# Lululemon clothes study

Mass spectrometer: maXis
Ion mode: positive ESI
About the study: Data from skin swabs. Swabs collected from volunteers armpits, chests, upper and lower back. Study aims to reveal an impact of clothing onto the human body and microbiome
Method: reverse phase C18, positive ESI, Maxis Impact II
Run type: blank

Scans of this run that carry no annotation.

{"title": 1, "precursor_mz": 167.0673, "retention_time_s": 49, "moz": [79.039, 120.152, 144.000, 147.991, 148.978, 149.100, 151.076, 162.010, 167.066], "height": [21, 8, 24, 26, 23, 31, 22, 17, 100]}

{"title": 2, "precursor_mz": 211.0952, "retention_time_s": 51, "moz": [105.036, 107.094, 134.102, 149.056, 153.075, 177.125, 181.078, 192.950, 193.122, 195.119, 198.015, 211.094], "height": [16, 14, 15, 20, 19, 16, 15, 17, 13, 26, 12, 100]}

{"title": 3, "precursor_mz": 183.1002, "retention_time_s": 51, "moz": [83.020, 88.934, 112.953, 124.038, 125.061, 141.963, 142.032, 149.100, 159.968, 165.084, 167.102, 174.188, 177.985, 183.100], "height": [26, 30, 21, 21, 21, 25, 25, 23, 42, 29, 30, 31, 45, 100]}

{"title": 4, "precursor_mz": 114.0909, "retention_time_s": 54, "moz": [113.095, 114.035, 114.091, 114.112], "height": [29, 12, 100, 26]}

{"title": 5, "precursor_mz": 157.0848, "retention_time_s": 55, "moz": [102.970, 114.133, 123.091, 131.971, 137.024, 141.049], "height": [65, 60, 91, 51, 100, 56]}

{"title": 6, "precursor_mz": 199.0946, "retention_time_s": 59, "moz": [111.079, 121.065, 123.948, 131.971, 154.087, 157.080, 159.969, 180.114, 181.089, 183.099, 199.093], "height": [24, 27, 27, 19, 16, 25, 17, 33, 30, 20, 100]}

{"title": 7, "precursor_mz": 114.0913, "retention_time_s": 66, "moz": [99.000, 114.091], "height": [19, 100]}

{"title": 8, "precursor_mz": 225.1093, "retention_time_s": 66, "moz": [93.068, 107.074, 108.957, 151.113, 182.983, 206.082, 207.141, 209.040, 209.105, 225.110], "height": [29, 19, 23, 15, 21, 21, 23, 18, 27, 100]}

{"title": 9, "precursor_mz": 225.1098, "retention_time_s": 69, "moz": [90.979, 95.043, 113.963, 121.100, 127.111, 128.079, 143.104, 160.095, 166.127, 189.001, 208.140, 209.051, 209.083, 225.109], "height": [16, 20, 16, 21, 19, 20, 19, 19, 17, 18, 19, 23, 16, 100]}

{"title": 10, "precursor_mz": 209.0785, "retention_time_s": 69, "moz": [95.086, 97.099, 98.092, 105.074, 111.073, 124.074, 149.054, 150.016, 151.042, 153.087, 209.079], "height": [23, 20, 29, 25, 15, 25, 23, 11, 22, 24, 100]}

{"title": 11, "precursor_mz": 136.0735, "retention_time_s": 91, "moz": [135.040, 135.080, 136.073, 136.221, 136.244], "height": [18, 12, 100, 9, 17]}

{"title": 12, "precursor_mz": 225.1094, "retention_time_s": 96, "moz": [114.092, 137.094, 167.107, 170.965, 178.126, 181.083, 207.098, 207.133, 209.081, 225.108], "height": [17, 14, 13, 20, 20, 20, 16, 11, 15, 100]}

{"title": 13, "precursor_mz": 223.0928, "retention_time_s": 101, "moz": [184.100, 197.043, 207.064, 214.065, 223.096], "height": [19, 7, 21, 19, 100]}

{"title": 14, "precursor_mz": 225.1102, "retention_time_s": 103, "moz": [85.023, 123.115, 131.082, 141.096, 168.112, 182.052, 197.077, 200.980, 207.058, 207.100, 207.127, 209.155, 225.110], "height": [24, 18, 20, 15, 20, 21, 18, 13, 21, 23, 18, 18, 100]}

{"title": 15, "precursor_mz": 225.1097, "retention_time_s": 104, "moz": [83.042, 89.942, 90.974, 109.101, 111.080, 123.047, 141.096, 146.090, 160.945, 181.081, 197.075, 209.154, 219.054, 225.111], "height": [13, 16, 15, 13, 16, 16, 13, 12, 15, 11, 13, 16, 11, 100]}

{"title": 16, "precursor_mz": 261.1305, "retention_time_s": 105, "moz": [99.083, 136.028, 151.074, 189.127, 199.066, 207.134, 209.184, 217.074, 225.045, 225.108, 235.082, 244.157, 249.020, 261.132], "height": [24, 24, 24, 18, 29, 41, 14, 24, 13, 27, 13, 20, 15, 100]}

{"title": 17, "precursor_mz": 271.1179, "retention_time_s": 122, "moz": [116.987, 154.018, 170.962, 198.085, 209.066, 212.072, 219.104, 221.039, 225.117, 226.047, 226.097, 249.058, 255.144, 271.119], "height": [17, 19, 20, 18, 17, 18, 16, 22, 25, 17, 16, 23, 19, 100]}

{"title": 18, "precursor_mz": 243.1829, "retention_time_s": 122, "moz": [81.069, 102.091, 103.095, 109.061, 123.118, 124.118, 128.105, 155.100, 183.103, 189.050, 207.136, 209.092, 210.035, 243.183], "height": [10, 100, 8, 12, 35, 7, 7, 10, 7, 13, 7, 8, 8, 47]}

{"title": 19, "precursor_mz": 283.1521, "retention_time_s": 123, "moz": [140.140, 151.074, 183.101, 197.066, 223.125, 227.066, 247.127, 247.150, 257.073, 263.896, 266.149, 267.122, 274.063, 283.150], "height": [15, 24, 22, 16, 23, 19, 16, 26, 17, 20, 16, 25, 18, 100]}

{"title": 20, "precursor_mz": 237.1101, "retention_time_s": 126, "moz": [116.069, 120.972, 124.038, 163.084, 191.087, 193.022, 195.100, 197.083, 201.047, 201.169, 218.084, 220.938, 223.006, 237.113], "height": [20, 27, 24, 21, 17, 35, 27, 27, 27, 26, 26, 19, 25, 100]}

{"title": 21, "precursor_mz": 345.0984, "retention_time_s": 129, "moz": [99.041, 137.060, 153.052, 159.076, 163.038, 165.056, 170.050, 181.081, 181.145, 185.081, 187.044, 243.107, 327.200, 343.118], "height": [19, 18, 18, 21, 34, 17, 17, 17, 23, 100, 17, 19, 19, 20]}

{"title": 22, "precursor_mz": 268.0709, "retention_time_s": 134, "moz": [153.056, 162.064, 167.107, 168.108, 185.017, 207.070, 232.127, 233.150, 240.048, 242.191, 249.109, 249.142, 251.124, 259.046], "height": [68, 91, 74, 71, 100, 74, 91, 71, 88, 71, 74, 74, 82, 82]}

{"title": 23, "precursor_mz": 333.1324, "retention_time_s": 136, "moz": [113.059, 114.063, 137.059, 149.062, 167.071, 182.087, 197.081, 213.094, 231.054, 243.166, 268.070, 271.102, 279.157, 300.209], "height": [27, 28, 95, 63, 100, 25, 28, 24, 25, 27, 37, 24, 29, 24]}

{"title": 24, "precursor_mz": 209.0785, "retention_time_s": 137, "moz": [99.045, 149.059, 165.119, 166.056, 169.121, 174.099, 178.079, 179.039, 181.086, 188.066, 193.047, 193.892, 194.058, 209.078], "height": [11, 12, 16, 23, 15, 10, 13, 15, 13, 21, 10, 9, 41, 100]}

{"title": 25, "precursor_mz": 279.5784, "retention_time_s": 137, "moz": [143.002, 172.034, 181.051, 185.081, 202.051, 204.043, 207.134, 221.082, 223.055, 259.069, 259.159, 263.088, 268.070, 277.076], "height": [39, 32, 33, 47, 64, 39, 36, 32, 37, 90, 33, 36, 100, 81]}

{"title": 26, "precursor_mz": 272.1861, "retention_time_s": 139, "moz": [108.090, 112.085, 123.118, 135.114, 145.093, 149.090, 161.015, 184.043, 192.058, 193.050, 211.121, 237.077, 254.127, 272.185], "height": [16, 21, 17, 17, 17, 16, 25, 14, 21, 14, 17, 15, 14, 100]}

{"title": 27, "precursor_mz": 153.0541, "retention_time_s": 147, "moz": [93.029, 107.088, 110.848, 125.005, 125.059, 133.846, 135.047, 135.086, 153.052], "height": [21, 14, 18, 19, 40, 13, 19, 21, 100]}

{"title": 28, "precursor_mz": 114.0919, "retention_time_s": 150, "moz": [96.081, 114.092], "height": [25, 100]}

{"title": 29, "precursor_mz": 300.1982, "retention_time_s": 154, "moz": [102.092, 123.116, 149.053, 159.066, 184.165, 193.139, 202.106, 203.069, 216.125, 217.136, 245.115, 262.094, 293.054, 300.195], "height": [92, 67, 59, 32, 34, 36, 53, 48, 50, 32, 65, 35, 36, 100]}

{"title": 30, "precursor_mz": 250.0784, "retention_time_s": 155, "moz": [87.046, 97.028, 107.048, 119.088, 130.018, 151.106, 167.025, 178.131, 181.022, 193.064, 194.061, 204.026, 217.143, 250.079], "height": [12, 18, 23, 12, 13, 13, 11, 12, 12, 14, 11, 11, 17, 100]}

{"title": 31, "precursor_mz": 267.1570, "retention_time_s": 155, "moz": [99.046, 125.092, 139.003, 167.118, 173.060, 175.133, 187.094, 203.069, 213.900, 214.118, 223.024, 231.105, 251.124, 267.156], "height": [13, 13, 13, 15, 15, 13, 17, 13, 15, 13, 20, 22, 16, 100]}

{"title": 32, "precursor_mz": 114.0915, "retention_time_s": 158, "moz": [97.066, 114.092], "height": [18, 100]}

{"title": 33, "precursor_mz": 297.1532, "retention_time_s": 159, "moz": [102.093, 107.048, 114.095, 123.049, 135.043, 153.051, 157.106, 195.103, 199.110, 245.070, 258.082, 279.135, 279.197, 282.243], "height": [71, 59, 65, 65, 59, 63, 59, 69, 59, 84, 82, 100, 63, 67]}

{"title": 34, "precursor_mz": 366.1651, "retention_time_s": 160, "moz": [117.090, 125.061, 181.118, 183.099, 193.089, 217.118, 230.065, 234.122, 245.975, 268.177, 271.028, 272.039, 279.137, 346.156], "height": [25, 19, 19, 34, 19, 21, 18, 100, 23, 24, 23, 18, 23, 19]}

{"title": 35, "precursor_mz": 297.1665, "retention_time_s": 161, "moz": [83.053, 99.033, 123.082, 165.131, 166.081, 175.070, 193.141, 197.080, 208.088, 209.122, 217.134, 239.085, 295.144, 297.167], "height": [18, 22, 22, 20, 17, 24, 20, 29, 19, 17, 18, 20, 24, 100]}

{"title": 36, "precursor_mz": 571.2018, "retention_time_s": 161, "moz": [167.074, 181.050, 193.086, 199.060, 240.113, 267.158, 285.108, 319.118, 320.092, 325.160, 341.187, 366.129, 475.126, 569.121], "height": [17, 100, 15, 19, 13, 17, 12, 20, 13, 27, 14, 13, 17, 13]}

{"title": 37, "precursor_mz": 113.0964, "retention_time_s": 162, "moz": [95.086, 113.096], "height": [100, 56]}

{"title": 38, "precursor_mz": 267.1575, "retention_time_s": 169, "moz": [85.065, 93.069, 99.043, 101.061, 107.088, 167.071, 201.047, 209.118, 215.063, 249.112, 249.147, 251.124, 265.108, 267.155], "height": [6, 6, 6, 5, 7, 7, 6, 6, 6, 11, 8, 10, 7, 100]}

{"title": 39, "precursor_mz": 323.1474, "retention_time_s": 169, "moz": [95.086, 98.057, 167.040, 177.130, 181.083, 219.021, 221.118, 234.099, 287.135, 290.087, 305.131, 306.157, 306.197, 323.146], "height": [11, 10, 12, 12, 12, 10, 11, 11, 10, 13, 22, 12, 10, 100]}

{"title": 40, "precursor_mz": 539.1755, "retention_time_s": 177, "moz": [151.037, 181.048, 182.056, 188.104, 197.074, 199.056, 219.099, 239.131, 267.156, 268.159, 285.023, 301.089, 307.153, 491.190], "height": [36, 100, 40, 30, 37, 77, 44, 30, 62, 88, 31, 36, 53, 35]}

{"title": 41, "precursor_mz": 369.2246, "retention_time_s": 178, "moz": [121.065, 192.083, 207.084, 209.118, 222.070, 230.143, 281.153, 307.142, 310.183, 349.193, 350.198, 359.075, 367.207, 369.224], "height": [11, 15, 13, 12, 11, 12, 12, 17, 13, 11, 19, 14, 26, 100]}

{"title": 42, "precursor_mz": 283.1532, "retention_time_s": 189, "moz": [85.067, 95.076, 99.053, 107.055, 154.124, 180.072, 187.147, 193.071, 219.042, 225.102, 259.078, 264.164, 265.141, 283.149], "height": [17, 16, 19, 21, 18, 17, 18, 19, 17, 20, 20, 30, 27, 100]}

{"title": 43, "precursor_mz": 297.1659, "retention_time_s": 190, "moz": [99.045, 107.051, 121.065, 131.039, 133.069, 152.086, 155.070, 157.108, 170.023, 181.072, 185.133, 261.150, 280.161, 297.169], "height": [16, 20, 22, 17, 19, 15, 19, 21, 17, 16, 18, 18, 16, 100]}

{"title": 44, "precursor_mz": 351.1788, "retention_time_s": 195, "moz": [95.051, 154.107, 191.110, 216.043, 223.127, 230.219, 237.120, 258.083, 262.033, 286.168, 331.190, 335.222, 349.191, 351.179], "height": [18, 16, 13, 18, 16, 14, 13, 13, 18, 14, 14, 31, 17, 100]}

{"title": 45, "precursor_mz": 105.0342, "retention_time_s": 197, "moz": [104.070, 104.111, 105.007, 105.035, 105.063], "height": [22, 29, 19, 100, 31]}

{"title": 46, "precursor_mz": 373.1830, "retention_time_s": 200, "moz": [110.039, 123.118, 130.052, 159.119, 180.136, 181.053, 213.056, 266.095, 279.138, 284.068, 303.105, 337.168, 353.109, 373.186], "height": [27, 22, 29, 22, 21, 53, 23, 25, 26, 23, 30, 49, 23, 100]}

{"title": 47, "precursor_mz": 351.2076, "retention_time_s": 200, "moz": [87.083, 150.065, 167.074, 178.081, 181.054, 195.073, 200.098, 315.167, 333.214, 335.189, 339.108, 342.108, 349.161, 349.210], "height": [70, 74, 72, 100, 67, 69, 76, 81, 94, 78, 93, 74, 74, 85]}

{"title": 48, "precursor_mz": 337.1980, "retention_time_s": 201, "moz": [125.098, 137.060, 167.075, 185.015, 222.071, 232.112, 233.116, 239.056, 258.064, 258.125, 265.108, 317.171, 335.182, 337.201], "height": [39, 42, 39, 31, 33, 46, 31, 31, 38, 33, 42, 33, 100, 68]}

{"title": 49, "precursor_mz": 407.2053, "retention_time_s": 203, "moz": [127.067, 181.016, 191.099, 199.081, 217.129, 220.140, 233.144, 236.164, 249.144, 323.196, 341.050, 349.212, 391.210, 407.201], "height": [21, 20, 19, 28, 22, 30, 21, 20, 29, 20, 25, 20, 20, 100]}

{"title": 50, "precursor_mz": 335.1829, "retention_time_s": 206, "moz": [95.051, 97.895, 137.063, 153.053, 192.036, 247.188, 251.026, 262.142, 280.216, 281.143, 303.123, 319.144, 333.068, 335.185], "height": [21, 17, 42, 21, 17, 19, 18, 17, 18, 22, 21, 18, 71, 100]}

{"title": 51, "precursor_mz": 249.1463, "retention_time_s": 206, "moz": [99.049, 131.089, 147.120, 159.031, 175.128, 177.091, 187.136, 191.143, 198.074, 212.928, 215.049, 227.066, 233.120, 240.107], "height": [51, 49, 76, 45, 44, 44, 44, 51, 100, 53, 55, 55, 56, 56]}

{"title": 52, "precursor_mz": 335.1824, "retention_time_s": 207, "moz": [121.104, 145.100, 167.068, 180.109, 201.135, 219.171, 230.080, 255.023, 262.129, 291.192, 317.170, 319.138, 333.665, 335.181], "height": [30, 23, 23, 23, 27, 28, 25, 25, 33, 23, 30, 24, 30, 100]}

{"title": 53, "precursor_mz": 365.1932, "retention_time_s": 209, "moz": [137.101, 145.096, 149.130, 181.083, 202.111, 221.112, 239.102, 325.193, 329.214, 345.195, 347.135, 359.147, 363.180, 365.193], "height": [18, 19, 18, 18, 23, 22, 19, 17, 22, 18, 18, 24, 22, 100]}

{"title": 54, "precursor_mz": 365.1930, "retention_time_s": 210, "moz": [97.024, 138.094, 153.090, 228.136, 237.019, 249.108, 256.052, 265.153, 282.153, 329.224, 345.227, 349.197, 363.217, 365.195], "height": [19, 18, 17, 18, 20, 19, 17, 18, 18, 22, 17, 34, 42, 100]}

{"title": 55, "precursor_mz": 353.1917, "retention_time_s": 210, "moz": [99.051, 121.030, 139.074, 175.112, 197.122, 230.098, 242.102, 259.085, 281.060, 289.195, 307.149, 337.204, 351.213, 353.191], "height": [11, 10, 11, 12, 12, 11, 16, 10, 10, 10, 11, 12, 100, 29]}

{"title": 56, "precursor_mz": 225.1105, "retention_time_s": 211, "moz": [85.065, 95.051, 97.028, 123.091, 127.116, 151.079, 165.123, 179.066, 189.125, 191.104, 207.141, 209.149, 223.092, 225.111], "height": [21, 20, 20, 22, 23, 20, 17, 22, 22, 17, 24, 19, 20, 100]}

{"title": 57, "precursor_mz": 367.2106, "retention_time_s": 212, "moz": [113.061, 151.042, 185.212, 189.119, 190.057, 213.108, 248.125, 252.125, 332.213, 349.198, 350.197, 365.140, 365.198, 367.206], "height": [17, 15, 14, 14, 16, 14, 14, 16, 14, 15, 14, 17, 33, 100]}

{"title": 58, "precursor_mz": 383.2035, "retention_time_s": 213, "moz": [109.014, 125.098, 133.101, 203.109, 223.087, 231.078, 247.138, 265.099, 267.115, 280.123, 333.200, 381.189, 381.231, 383.200], "height": [39, 60, 39, 41, 57, 40, 38, 64, 62, 46, 38, 72, 72, 100]}

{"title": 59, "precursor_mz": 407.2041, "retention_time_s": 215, "moz": [95.055, 173.096, 184.076, 197.080, 209.125, 233.095, 233.144, 274.122, 349.126, 390.183, 391.210, 391.255, 405.228, 407.205], "height": [38, 52, 39, 45, 42, 38, 47, 38, 38, 44, 58, 48, 55, 100]}

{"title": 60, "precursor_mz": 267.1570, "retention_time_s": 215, "moz": [101.059, 105.070, 171.084, 181.139, 183.099, 193.122, 197.046, 204.131, 207.155, 222.103, 229.117, 231.147, 249.189, 267.155], "height": [9, 8, 11, 10, 9, 14, 11, 8, 8, 8, 10, 10, 11, 100]}

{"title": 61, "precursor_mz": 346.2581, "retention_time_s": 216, "moz": [107.084, 111.098, 115.037, 153.090, 159.066, 160.135, 179.111, 189.132, 214.173, 231.135, 232.150, 303.180, 311.223, 346.259], "height": [10, 11, 9, 20, 11, 14, 9, 11, 11, 11, 11, 10, 15, 100]}

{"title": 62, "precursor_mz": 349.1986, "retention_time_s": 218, "moz": [109.063, 113.057, 127.109, 168.079, 175.113, 177.086, 182.046, 211.136, 258.140, 273.143, 313.161, 317.117, 332.161, 349.196], "height": [13, 14, 12, 13, 11, 12, 12, 11, 12, 13, 18, 14, 15, 100]}

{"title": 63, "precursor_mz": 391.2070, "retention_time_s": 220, "moz": [121.062, 129.056, 175.119, 193.074, 203.065, 203.091, 218.146, 226.103, 251.126, 275.095, 277.147, 373.185, 389.233, 391.208], "height": [11, 12, 11, 12, 11, 12, 12, 11, 18, 11, 12, 23, 11, 100]}

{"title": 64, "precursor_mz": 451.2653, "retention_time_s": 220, "moz": [109.067, 165.093, 177.089, 226.079, 251.113, 270.189, 277.090, 294.135, 392.182, 414.254, 433.252, 449.212, 449.245, 451.267], "height": [13, 14, 14, 14, 25, 15, 13, 13, 14, 23, 17, 32, 24, 100]}

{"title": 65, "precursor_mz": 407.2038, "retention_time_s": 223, "moz": [95.084, 107.041, 209.115, 211.101, 235.121, 251.127, 252.134, 277.097, 307.188, 318.142, 365.199, 373.189, 384.110, 407.203], "height": [25, 25, 28, 28, 26, 38, 25, 27, 28, 24, 24, 28, 27, 100]}

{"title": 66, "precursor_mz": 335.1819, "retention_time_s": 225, "moz": [137.061, 155.050, 157.085, 186.077, 192.082, 205.077, 233.119, 256.115, 262.116, 290.058, 299.174, 300.190, 333.097, 335.183], "height": [9, 8, 8, 10, 10, 9, 8, 10, 10, 10, 9, 9, 10, 100]}

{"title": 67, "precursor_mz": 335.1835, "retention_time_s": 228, "moz": [93.072, 111.082, 135.082, 215.140, 238.145, 262.136, 263.149, 277.085, 281.204, 291.227, 294.146, 303.097, 333.213, 335.183], "height": [9, 12, 10, 11, 8, 10, 11, 11, 12, 9, 9, 13, 10, 100]}

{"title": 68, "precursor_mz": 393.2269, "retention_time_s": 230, "moz": [113.057, 133.108, 141.097, 153.080, 159.071, 171.119, 209.153, 225.105, 330.106, 354.172, 357.182, 376.219, 391.203, 393.226], "height": [49, 23, 26, 20, 23, 22, 21, 25, 21, 21, 25, 22, 47, 100]}

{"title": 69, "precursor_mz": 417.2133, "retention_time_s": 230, "moz": [181.049, 191.069, 213.110, 219.101, 219.139, 227.132, 235.088, 261.102, 263.091, 263.129, 276.091, 338.224, 400.111, 401.155], "height": [38, 100, 45, 27, 31, 30, 31, 28, 32, 28, 33, 27, 28, 35]}

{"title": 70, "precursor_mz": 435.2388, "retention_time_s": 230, "moz": [173.094, 179.066, 189.111, 224.099, 227.123, 231.149, 233.074, 241.083, 366.190, 376.188, 416.695, 417.248, 433.250, 435.239], "height": [24, 29, 23, 24, 28, 23, 23, 27, 28, 29, 27, 24, 36, 100]}

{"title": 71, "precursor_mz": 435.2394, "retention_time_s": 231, "moz": [153.088, 169.059, 178.028, 225.096, 231.096, 275.165, 285.097, 375.173, 381.226, 399.204, 417.254, 433.149, 433.204, 435.239], "height": [20, 22, 21, 23, 26, 21, 21, 21, 20, 21, 40, 28, 37, 100]}

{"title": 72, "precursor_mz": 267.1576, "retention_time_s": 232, "moz": [124.085, 145.100, 149.095, 161.102, 187.109, 203.063, 203.134, 220.083, 223.134, 226.089, 237.111, 249.148, 250.143, 267.156], "height": [21, 20, 23, 30, 22, 21, 25, 25, 23, 22, 21, 45, 22, 100]}

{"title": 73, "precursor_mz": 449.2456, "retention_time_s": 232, "moz": [93.069, 99.047, 109.103, 137.071, 213.111, 219.136, 233.080, 249.114, 262.107, 271.081, 333.167, 334.084, 335.182, 431.235], "height": [72, 72, 72, 84, 100, 91, 74, 81, 79, 70, 79, 93, 79, 86]}

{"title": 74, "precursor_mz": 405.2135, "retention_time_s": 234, "moz": [167.066, 217.106, 217.156, 227.128, 228.136, 245.139, 249.108, 330.160, 355.232, 386.235, 387.197, 389.214, 403.168, 405.218], "height": [34, 64, 27, 100, 31, 56, 29, 24, 28, 29, 86, 25, 29, 24]}

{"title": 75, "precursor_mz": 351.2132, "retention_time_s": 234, "moz": [95.086, 151.078, 155.102, 167.094, 181.123, 211.136, 221.999, 223.134, 235.127, 240.153, 243.072, 309.100, 349.201, 351.210], "height": [18, 16, 15, 16, 17, 16, 15, 17, 15, 17, 17, 16, 32, 100]}

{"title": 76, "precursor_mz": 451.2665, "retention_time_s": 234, "moz": [164.080, 211.133, 227.126, 244.101, 245.136, 251.156, 253.147, 315.041, 327.081, 339.118, 431.229, 434.312, 449.252, 451.266], "height": [12, 12, 26, 12, 22, 16, 13, 15, 13, 16, 27, 12, 36, 100]}

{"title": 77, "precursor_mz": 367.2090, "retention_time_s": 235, "moz": [95.086, 123.078, 125.134, 167.040, 183.098, 193.066, 213.104, 269.159, 290.156, 323.105, 323.159, 365.199, 365.216, 367.211], "height": [23, 18, 17, 17, 24, 19, 17, 18, 19, 18, 19, 35, 27, 100]}

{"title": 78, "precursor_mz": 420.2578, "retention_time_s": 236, "moz": [123.078, 143.106, 184.067, 240.171, 285.171, 301.123, 305.183, 307.121, 315.204, 323.657, 343.116, 367.218, 369.140, 418.179], "height": [92, 92, 87, 90, 79, 82, 85, 79, 90, 82, 100, 90, 82, 79]}

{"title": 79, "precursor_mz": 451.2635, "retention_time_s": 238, "moz": [101.065, 163.113, 167.068, 216.104, 228.081, 235.088, 265.156, 275.162, 307.188, 335.180, 395.227, 401.223, 449.253, 451.268], "height": [10, 17, 23, 12, 12, 12, 10, 11, 15, 17, 19, 11, 40, 100]}

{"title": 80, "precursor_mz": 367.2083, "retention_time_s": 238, "moz": [101.059, 137.054, 178.086, 189.141, 208.097, 266.146, 267.160, 321.148, 350.091, 351.213, 365.148, 365.210, 365.221, 367.207], "height": [13, 16, 15, 14, 20, 14, 14, 14, 15, 14, 24, 14, 22, 100]}

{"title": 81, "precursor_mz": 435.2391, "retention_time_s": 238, "moz": [155.073, 155.120, 184.076, 184.105, 206.128, 207.101, 245.141, 255.017, 260.166, 279.087, 391.214, 433.218, 433.260, 435.236], "height": [17, 18, 18, 17, 17, 20, 18, 19, 21, 21, 18, 21, 28, 100]}

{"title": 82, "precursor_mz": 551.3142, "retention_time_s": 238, "moz": [157.120, 184.097, 207.096, 235.085, 337.102, 342.140, 349.209, 392.065, 393.233, 435.236, 517.316, 549.259, 549.304, 551.318], "height": [14, 16, 13, 14, 12, 13, 13, 13, 12, 14, 15, 16, 36, 100]}

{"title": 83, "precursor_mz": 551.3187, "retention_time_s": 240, "moz": [173.091, 194.125, 233.148, 248.151, 251.132, 254.051, 267.154, 353.096, 377.197, 409.188, 527.477, 549.259, 549.301, 551.318], "height": [27, 31, 33, 28, 28, 32, 30, 28, 28, 29, 29, 50, 34, 100]}

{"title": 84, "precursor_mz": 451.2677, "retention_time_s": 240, "moz": [91.052, 225.107, 258.146, 263.130, 282.086, 282.176, 333.178, 333.207, 335.184, 353.231, 393.227, 415.239, 449.248, 451.266], "height": [8, 13, 9, 8, 11, 11, 9, 9, 13, 10, 22, 9, 18, 100]}

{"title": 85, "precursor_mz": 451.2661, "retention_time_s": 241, "moz": [133.106, 193.113, 227.123, 245.134, 251.133, 335.181, 389.227, 391.202, 393.230, 433.265, 449.211, 449.258, 449.340, 451.267], "height": [11, 11, 14, 17, 12, 30, 15, 14, 22, 12, 14, 32, 13, 100]}

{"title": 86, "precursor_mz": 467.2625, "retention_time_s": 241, "moz": [163.115, 191.140, 209.122, 215.022, 227.123, 244.029, 245.139, 251.124, 261.105, 279.157, 451.305, 465.221, 465.273, 467.260], "height": [24, 21, 43, 26, 21, 24, 22, 95, 25, 20, 20, 36, 26, 100]}

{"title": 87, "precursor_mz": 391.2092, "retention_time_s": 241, "moz": [123.089, 133.101, 144.107, 145.108, 151.074, 153.090, 163.079, 164.116, 180.066, 248.012, 263.113, 349.152, 366.285, 391.210], "height": [21, 15, 16, 19, 18, 33, 21, 16, 19, 22, 19, 17, 17, 100]}

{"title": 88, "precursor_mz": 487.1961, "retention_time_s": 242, "moz": [121.100, 133.065, 172.133, 177.053, 181.043, 233.010, 261.109, 265.081, 321.204, 325.141, 326.145, 485.233, 485.264, 485.298], "height": [14, 15, 11, 15, 12, 12, 30, 12, 14, 100, 30, 20, 12, 11]}

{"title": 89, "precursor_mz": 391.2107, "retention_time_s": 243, "moz": [109.070, 149.098, 171.108, 209.149, 230.101, 233.095, 245.029, 253.191, 280.156, 284.143, 315.155, 372.215, 389.193, 391.208], "height": [8, 7, 16, 8, 9, 8, 8, 10, 8, 7, 9, 9, 11, 100]}

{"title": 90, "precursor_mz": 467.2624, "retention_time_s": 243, "moz": [111.044, 171.102, 175.091, 189.124, 251.124, 265.136, 306.211, 359.205, 367.215, 394.217, 449.259, 465.241, 465.274, 467.259], "height": [18, 15, 15, 15, 47, 20, 16, 14, 14, 18, 16, 28, 17, 100]}

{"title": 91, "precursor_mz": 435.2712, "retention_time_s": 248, "moz": [167.078, 182.058, 187.063, 195.053, 213.118, 287.112, 361.151, 400.247, 401.214, 417.264, 424.686, 433.204, 433.253, 435.273], "height": [12, 12, 14, 12, 13, 12, 17, 14, 15, 17, 13, 19, 22, 100]}
